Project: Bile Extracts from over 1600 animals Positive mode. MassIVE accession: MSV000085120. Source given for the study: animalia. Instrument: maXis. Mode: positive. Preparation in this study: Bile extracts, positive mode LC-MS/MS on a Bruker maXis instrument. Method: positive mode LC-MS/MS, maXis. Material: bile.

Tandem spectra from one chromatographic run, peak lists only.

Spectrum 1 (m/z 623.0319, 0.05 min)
623.031 100
559.021 5
558.018 31
541.010 12
540.006 99
477.989 42
475.994 27
457.977 6
455.988 23
415.974 15
413.975 15
393.971 21
353.953 6
351.956 7
331.953 12
289.945 7
269.938 5
125.995 7

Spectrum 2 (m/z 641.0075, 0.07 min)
632.514 21
602.015 100
601.893 20
413.263 28

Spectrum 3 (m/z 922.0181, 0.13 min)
922.007 100
844.842 5
789.938 5
714.851 5
301.155 6

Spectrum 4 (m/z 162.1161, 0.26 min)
162.117 86
147.103 13
147.067 5
146.105 13
143.066 5
135.091 10
133.056 5
130.050 5
115.057 5
107.059 11
103.129 8
103.100 12
103.046 100
102.098 81
102.062 7
95.057 5

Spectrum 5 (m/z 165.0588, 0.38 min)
150.069 2
146.086 2
123.049 3
121.089 13
121.006 2
120.086 100
119.056 7
118.065 3
110.058 2
109.065 3
107.078 2
107.054 3
105.051 3
104.066 6
103.060 64
102.062 2
96.074 2
95.052 15

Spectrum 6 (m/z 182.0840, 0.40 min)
151.111 3
147.046 15
137.081 8
136.080 100
135.069 4
124.052 9
123.049 61
120.054 8
119.078 6
119.054 83
119.009 3
118.073 12
108.059 8
107.055 25
107.030 3
103.058 7
96.059 3
95.056 55

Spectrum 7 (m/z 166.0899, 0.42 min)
121.090 15
120.085 100
119.079 4
118.073 1
107.054 2
104.063 9
103.061 76
102.051 2
95.065 3

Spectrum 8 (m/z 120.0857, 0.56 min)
120.085 12
118.068 12
106.060 3
104.063 16
103.060 100
102.051 9

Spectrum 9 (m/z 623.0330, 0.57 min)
623.032 94
559.018 5
558.019 35
541.011 11
540.006 100
478.987 5
477.992 32
475.992 21
457.982 6
455.987 20
415.972 13
413.976 14
395.973 5
393.973 23
353.960 5
351.958 9
331.958 13
289.945 7

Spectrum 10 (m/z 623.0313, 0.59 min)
623.030 79
558.016 36
541.005 12
540.005 100
478.987 6
477.990 37
475.994 23
457.987 8
455.989 25
415.974 13
413.977 18
395.967 5
393.970 25
373.964 5
351.961 9
331.954 14
289.945 7
125.997 5

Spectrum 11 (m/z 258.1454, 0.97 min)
239.129 5
215.122 8
212.093 14
200.106 8
199.110 100
197.099 12
181.099 13
181.079 6
180.112 5
167.102 5
166.093 15
166.071 8
124.043 12
123.081 4
113.116 5
110.037 9
98.030 7
98.011 5

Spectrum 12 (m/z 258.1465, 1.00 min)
213.134 7
210.073 7
207.132 7
200.113 17
199.110 100
181.100 7
174.042 7
166.089 41
155.116 6
153.104 10
146.047 7
141.107 10
138.070 11
124.040 9
110.031 23
108.075 7
98.107 11
98.031 11

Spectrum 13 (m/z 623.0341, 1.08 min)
623.032 94
559.017 6
558.017 39
541.006 13
540.006 100
478.990 7
477.990 43
475.993 23
457.981 6
455.989 20
415.971 16
413.979 19
393.971 28
351.956 11
333.951 5
331.953 13
289.946 11
269.939 6

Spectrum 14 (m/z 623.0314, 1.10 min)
623.032 87
558.017 32
541.005 14
540.005 100
478.993 5
477.989 40
475.995 26
457.981 6
455.983 19
415.973 15
413.978 17
395.966 5
393.970 24
373.966 6
351.963 7
331.952 11
289.943 6
269.940 6

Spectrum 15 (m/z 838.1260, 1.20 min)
645.029 1
624.051 2
624.010 1
623.039 9
622.951 3
622.028 100
621.869 4
539.981 2
356.063 1
221.091 2
218.105 2
218.075 3
217.097 24
214.066 1
203.046 1
171.100 2
144.085 28
144.056 5

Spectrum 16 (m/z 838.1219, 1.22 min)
624.016 2
623.034 14
622.196 1
622.030 100
621.902 5
540.018 2
477.995 1
413.974 1
273.122 1
218.105 7
217.099 27
217.054 3
171.093 2
145.092 2
145.058 1
144.085 28
143.062 1

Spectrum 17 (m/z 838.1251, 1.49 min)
624.028 3
623.034 12
622.030 100
540.000 2
218.104 4
217.099 28
171.093 1
145.083 3
144.084 25
144.046 2

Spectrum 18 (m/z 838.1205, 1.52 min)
624.025 2
623.945 1
623.032 20
622.029 100
621.907 4
621.826 1
540.012 3
218.100 4
217.098 28
171.099 1
145.090 4
144.085 27

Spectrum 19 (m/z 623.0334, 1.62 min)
623.032 96
559.017 5
558.015 35
541.007 12
540.007 100
477.988 41
475.993 26
457.977 6
455.987 23
415.975 15
413.977 16
393.968 23
353.957 6
351.961 11
333.949 5
331.954 14
290.928 5
289.947 8

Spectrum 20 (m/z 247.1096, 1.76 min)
247.113 12
229.096 2
204.088 23
203.084 100
200.120 3
190.055 3
186.076 13
185.110 7
185.075 94
159.093 7
158.084 12
157.082 41
146.079 2
145.082 10
130.071 14
118.074 5
104.055 2
103.059 3

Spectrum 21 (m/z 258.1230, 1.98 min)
258.120 21
240.958 4
228.113 5
215.112 6
188.950 5
155.064 4
149.021 5
138.098 5
138.071 100
132.090 4
115.084 6
115.059 7
105.075 12

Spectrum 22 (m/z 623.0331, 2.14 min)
623.032 91
558.013 34
541.010 15
540.005 100
477.989 38
475.993 26
457.986 6
455.986 23
415.972 15
413.977 18
393.971 25
351.959 8
333.949 6
331.953 14
291.937 6
290.927 5
289.944 6
269.940 5

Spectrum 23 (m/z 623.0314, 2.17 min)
623.032 90
558.018 35
541.003 12
540.007 100
478.984 5
477.989 43
475.994 25
457.985 8
455.989 21
415.973 15
413.974 17
393.970 24
373.962 5
351.962 9
331.954 16
329.956 5
290.931 6
289.942 8

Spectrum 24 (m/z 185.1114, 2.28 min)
185.111 100
158.079 4
157.082 15
157.045 4
144.074 6
136.961 2
131.072 2
130.073 2
118.071 13
117.055 3
103.061 7

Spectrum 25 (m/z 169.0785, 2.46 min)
169.079 100
142.070 7
128.064 4
121.076 3
116.064 8
115.060 3

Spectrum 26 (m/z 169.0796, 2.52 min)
169.079 100
143.070 2
142.069 3
141.062 3
116.060 3
115.061 17

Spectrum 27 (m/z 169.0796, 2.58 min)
169.079 100
142.069 5
141.058 1
140.054 2
116.059 3
115.059 18

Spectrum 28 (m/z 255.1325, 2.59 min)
240.114 25
236.075 7
213.086 14
207.936 7
200.105 6
199.119 9
196.084 6
195.078 100
171.079 7
153.069 13
144.103 21
126.073 26
126.051 8
125.077 86
121.048 7
120.086 7
113.111 8
112.102 7

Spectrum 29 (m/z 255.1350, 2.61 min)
240.119 26
212.121 8
196.077 12
195.077 100
195.040 8
195.009 7
194.092 7
175.122 8
164.058 7
153.071 15
144.106 31
138.063 10
133.072 8
126.073 41
125.075 77
125.047 8
121.075 9
105.080 8

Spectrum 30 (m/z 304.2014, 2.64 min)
304.203 17
261.138 10
220.141 6
219.117 7
215.135 5
204.123 9
203.120 26
191.115 16
174.093 6
166.127 5
162.095 11
160.078 12
151.074 6
150.068 10
149.065 100
148.073 5
144.105 9
121.070 14

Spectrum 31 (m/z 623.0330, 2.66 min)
623.033 96
558.016 33
541.011 14
540.007 100
477.990 41
475.996 20
457.983 7
455.987 22
415.972 14
413.978 15
395.964 6
393.971 24
351.960 8
331.952 14
290.927 6
289.941 7
287.947 5
125.998 6

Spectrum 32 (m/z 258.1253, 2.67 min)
258.127 26
241.117 18
240.115 69
232.074 6
217.093 13
214.122 8
212.115 7
199.089 20
140.075 6
138.068 13
134.077 9
133.074 14
132.088 7
126.071 100
115.053 13
110.078 7
105.073 45
103.061 9

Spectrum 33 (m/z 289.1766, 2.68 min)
289.174 14
245.131 74
216.106 27
202.089 47
199.131 14
189.142 21
188.108 51
174.100 22
173.110 98
170.102 16
160.120 14
158.099 15
146.099 100
145.091 16
144.083 37
132.087 26
131.076 31
130.069 16

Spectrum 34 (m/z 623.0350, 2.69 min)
623.032 91
558.017 35
541.010 12
540.007 100
478.973 5
477.987 41
475.993 29
457.982 8
455.988 23
415.970 16
413.976 15
393.970 26
353.957 7
352.942 5
351.960 11
331.955 14
289.946 8
125.997 6

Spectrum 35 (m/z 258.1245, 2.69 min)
258.125 28
241.115 15
240.113 76
214.130 4
212.123 6
144.108 5
138.068 9
134.072 4
133.070 26
127.075 10
126.071 100
115.062 9
110.080 5
107.054 5
106.077 6
105.075 35
103.061 7
98.077 4

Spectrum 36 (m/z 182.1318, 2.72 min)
182.134 29
157.061 5
140.111 6
140.087 15
139.077 100
138.072 5
126.070 12
124.055 46
121.098 4
114.989 4
113.970 5
113.063 4
112.119 7

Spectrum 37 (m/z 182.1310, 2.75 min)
182.132 17
164.055 4
160.111 5
155.974 4
152.084 9
141.971 5
140.080 12
139.078 100
138.076 5
137.103 4
134.090 5
131.976 6
126.072 16
125.040 6
124.054 35
96.067 4

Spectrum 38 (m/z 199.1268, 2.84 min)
199.126 100
195.035 4
185.081 7
171.097 18
158.087 15
133.088 6
132.083 5
131.079 4
118.045 4
117.059 3
109.084 5
103.065 4
103.043 3

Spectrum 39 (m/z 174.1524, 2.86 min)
172.068 30
155.068 22
146.062 86
145.078 36
134.059 38
133.056 78
130.069 41
120.100 27
120.057 21
119.055 100
119.036 29
118.073 37
113.034 27
106.064 31
102.048 21

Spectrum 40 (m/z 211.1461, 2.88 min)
211.146 100
209.100 10
201.107 11
194.122 12
183.148 30
155.162 10
154.079 54
153.067 12
139.133 13
138.131 75
137.078 12
123.094 13
122.086 9
120.086 14
115.099 10
114.096 25
110.052 9
98.068 29

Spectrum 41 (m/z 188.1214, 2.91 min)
174.048 5
144.095 7
143.076 6
137.060 6
136.957 9
133.084 7
132.084 100
131.082 8
117.063 88
112.078 6
106.081 5

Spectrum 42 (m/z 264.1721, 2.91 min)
224.099 11
204.112 17
189.109 6
179.091 6
178.089 66
175.090 23
160.065 8
149.063 7
132.087 100
131.051 6
130.072 7
121.069 12
120.082 8
119.087 8
107.057 10
105.076 17
98.077 12
98.060 7

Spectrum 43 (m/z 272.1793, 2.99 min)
272.181 24
230.147 19
229.140 100
188.114 25
187.093 48
172.095 13
171.097 52
169.131 15
162.065 12
160.081 12
159.082 30
158.067 13
130.074 17
128.058 13
118.052 11
117.042 41
101.051 11
98.061 10

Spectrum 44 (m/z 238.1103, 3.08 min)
218.124 5
217.130 4
186.091 6
184.074 5
175.118 5
165.107 4
161.075 5
158.096 7
150.102 8
142.095 4
134.095 9
133.063 5
121.086 13
120.086 100
117.067 5
112.123 5
105.076 4
103.062 20

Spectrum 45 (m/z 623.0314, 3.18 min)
623.032 100
558.016 30
541.010 12
540.007 99
477.990 40
475.994 23
457.981 7
455.985 20
415.969 11
413.976 16
393.972 23
373.962 5
353.954 5
351.960 7
331.956 14
289.944 8
287.948 5
204.978 5

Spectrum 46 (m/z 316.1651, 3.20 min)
259.142 6
257.114 12
256.109 48
255.109 4
199.079 6
197.130 16
160.063 7
156.078 5
150.067 20
149.065 87
145.080 7
142.050 6
127.073 5
126.071 50
122.074 15
121.069 100
111.066 4
107.056 40

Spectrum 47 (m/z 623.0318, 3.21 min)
623.035 100
559.023 6
558.018 40
541.011 11
540.006 98
477.990 45
475.993 26
455.983 29
415.972 16
413.974 17
393.971 26
353.958 8
351.958 12
331.957 14
291.938 7
289.946 8
287.951 8
269.937 7

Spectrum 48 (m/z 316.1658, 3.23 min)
257.114 9
256.107 31
201.113 2
197.133 2
151.081 2
150.070 26
149.064 81
144.084 3
131.055 3
127.073 4
126.071 49
122.074 12
121.071 100
121.023 3
108.054 2
107.054 28
105.041 2
103.060 6

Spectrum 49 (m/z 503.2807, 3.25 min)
280.129 5
279.133 23
262.108 5
247.153 4
226.164 7
225.160 54
219.157 4
211.151 3
198.172 10
197.167 100
170.179 12
169.173 68
148.080 3
137.085 5
136.080 38
116.075 28
100.116 3
98.103 3

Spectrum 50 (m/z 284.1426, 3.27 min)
252.171 9
225.092 11
224.089 29
195.094 8
194.093 33
176.086 72
164.083 8
162.065 13
142.090 8
130.092 8
130.072 19
127.078 6
127.057 10
126.070 100
126.025 7
117.037 10
110.083 7
110.030 7

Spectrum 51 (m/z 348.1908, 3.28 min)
346.159 18
308.121 10
258.118 13
256.139 11
237.081 11
201.122 11
200.086 11
186.080 14
185.073 100
182.060 13
171.075 13
164.123 10
145.078 15
142.054 19
132.086 15
120.083 16
114.063 16
98.104 12

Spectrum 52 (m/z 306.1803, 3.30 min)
306.181 4
247.126 20
246.125 100
228.117 4
217.100 73
200.118 18
189.104 5
184.079 3
173.104 5
171.094 19
144.082 4
134.072 4
133.069 15
132.081 5
127.056 3
111.082 3
110.080 3
105.077 18

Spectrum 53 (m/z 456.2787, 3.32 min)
280.169 25
280.139 6
269.119 9
227.124 10
226.123 73
199.125 6
198.126 100
198.097 18
197.165 11
197.099 26
181.099 7
170.132 52
169.174 8
167.087 9
143.081 6
141.108 7
132.106 6
99.064 11

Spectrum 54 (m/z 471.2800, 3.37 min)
372.215 8
337.174 13
258.184 11
257.184 100
257.108 8
228.105 9
225.123 7
216.140 10
215.141 49
213.088 13
197.130 8
187.114 20
185.094 14
185.071 8
169.137 17
169.100 10
160.136 31
118.095 10

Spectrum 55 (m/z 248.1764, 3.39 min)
248.174 4
199.115 4
189.124 14
188.122 100
188.081 4
175.124 4
160.083 6
159.096 53
158.086 5
144.078 4
140.104 4
133.067 17
110.082 6
107.090 5
106.079 6
105.075 29
103.058 5
96.091 4

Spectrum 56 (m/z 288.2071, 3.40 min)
288.204 12
245.166 22
228.115 5
204.137 8
203.122 8
200.121 9
188.127 4
187.126 36
175.115 14
174.096 13
162.096 7
158.100 4
146.099 25
144.085 33
134.074 10
133.069 100
114.070 4
105.076 37

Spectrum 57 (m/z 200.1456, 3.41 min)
200.145 100
176.069 2
175.065 4
174.972 2
172.105 8
171.106 48
171.068 3
170.097 76
168.085 2
167.076 3
158.096 4
158.063 4
157.089 8
144.072 2
143.075 6
115.097 2
108.077 2
98.108 3

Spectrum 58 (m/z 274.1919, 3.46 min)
274.190 8
231.151 10
214.138 9
212.146 7
201.104 6
189.110 9
175.117 10
174.096 15
173.110 39
171.090 11
158.095 12
145.087 17
144.083 100
134.074 15
133.069 99
117.070 7
106.076 7
105.076 46

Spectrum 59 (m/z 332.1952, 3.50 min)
289.150 9
247.109 23
245.159 7
231.113 10
218.086 7
194.084 8
190.092 10
175.115 9
158.094 7
149.065 15
148.080 11
146.101 10
144.085 33
134.075 12
133.068 100
130.092 16
121.064 11
105.077 29

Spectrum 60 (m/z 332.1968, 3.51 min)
270.125 10
248.137 12
247.111 25
231.118 11
218.084 13
206.081 11
173.097 8
171.093 10
158.102 8
157.098 10
148.081 31
146.100 10
144.086 27
134.073 19
133.070 100
130.094 9
121.072 8
105.076 46

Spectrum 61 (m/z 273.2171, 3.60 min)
245.127 15
243.117 16
231.079 17
230.108 53
230.073 13
230.045 12
181.145 14
176.149 15
174.151 49
160.096 12
159.094 43
156.083 12
133.110 12
132.106 100
130.094 13
121.037 12
112.118 15
98.106 12

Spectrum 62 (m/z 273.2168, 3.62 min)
258.138 19
257.132 7
232.111 23
231.082 7
230.108 14
185.164 18
174.154 42
171.103 8
159.093 9
145.091 7
141.064 7
139.131 7
133.108 21
132.106 100
132.080 15
121.034 9
120.086 8
107.059 7

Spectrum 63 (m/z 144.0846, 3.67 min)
144.084 100
142.071 21
129.064 9
128.075 9
128.051 37
118.069 12
117.053 16
115.058 39
103.060 30
103.037 11

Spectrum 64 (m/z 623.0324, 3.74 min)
623.032 96
558.018 34
541.009 12
540.006 100
478.988 5
477.990 39
475.995 24
457.979 6
455.987 20
415.973 14
413.977 15
393.972 23
373.964 5
353.959 6
351.962 8
331.955 14
290.928 5
289.944 7

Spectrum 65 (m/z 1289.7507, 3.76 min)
1034.576 5
1033.598 11
1032.599 24
1031.600 37
1014.603 3
518.300 7
517.301 17
516.299 54
500.294 4
499.293 17
498.287 49
482.274 3
481.283 9
480.276 30
464.268 7
463.267 24
462.266 100
462.124 3

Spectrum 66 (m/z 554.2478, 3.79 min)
554.243 100
552.299 4
538.232 3
537.235 7
536.232 20
536.158 4
519.231 5
518.229 13
501.214 5
500.222 8
303.153 3
255.116 3
240.111 3
229.156 3
215.145 4
187.090 3
183.153 4
136.084 3

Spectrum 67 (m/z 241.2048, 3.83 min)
212.109 6
203.130 25
185.118 9
184.132 8
181.081 6
159.118 9
158.153 15
140.147 50
139.119 16
139.089 6
131.092 8
126.031 17
124.125 15
123.121 100
121.106 7
105.063 5
95.090 24
95.071 6

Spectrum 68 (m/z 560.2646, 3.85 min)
560.260 100
558.237 7
557.190 5
554.246 6
506.227 5
440.212 4
438.304 4
283.169 5
245.148 6
215.125 4
211.141 8
198.131 5
197.169 6
188.114 5
186.106 4
157.104 4
134.069 6
110.077 5

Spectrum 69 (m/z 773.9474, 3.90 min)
498.289 6
482.272 1
481.277 4
480.273 14
465.275 2
464.267 10
463.270 34
462.267 100
382.201 3
338.250 3
337.251 11
319.247 3
208.070 3
199.150 4
185.133 1
161.137 2
159.119 2
126.027 2

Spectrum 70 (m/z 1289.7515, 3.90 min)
1033.610 8
1032.603 13
1031.611 13
995.580 6
978.578 8
977.545 10
941.543 6
538.293 6
517.309 7
516.303 15
499.294 12
498.286 20
481.278 13
480.279 22
464.267 12
463.270 36
462.267 100
460.247 8

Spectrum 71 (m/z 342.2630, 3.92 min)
342.262 100
327.070 9
312.171 10
311.165 5
209.136 7
203.129 12
185.124 6
184.113 6
175.115 5
145.087 7
142.086 5
140.149 26
140.123 9
139.116 6
132.107 6
124.127 6
123.121 46
98.096 5

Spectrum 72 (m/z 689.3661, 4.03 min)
466.227 4
465.217 6
465.189 5
303.141 12
302.150 100
262.130 3
261.124 6
256.139 3
233.125 3
226.160 4
225.165 30
205.104 13
198.168 4
197.166 29
188.071 9
169.169 11
159.092 4
136.077 4

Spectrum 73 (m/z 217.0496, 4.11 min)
204.148 4
203.145 100
188.122 10
187.116 8
185.135 5
161.137 13
158.065 6
155.093 4
147.125 4
145.108 5
133.105 10
133.078 6
130.068 20
121.102 5
120.090 4
119.094 11
115.058 4
105.073 5

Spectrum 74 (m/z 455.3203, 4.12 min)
296.203 8
231.171 21
226.174 17
225.158 49
219.175 12
198.174 16
197.166 100
189.125 24
170.176 9
169.175 63
167.093 11
160.138 24
155.124 8
143.123 23
141.106 17
132.107 8
129.106 8
118.092 19
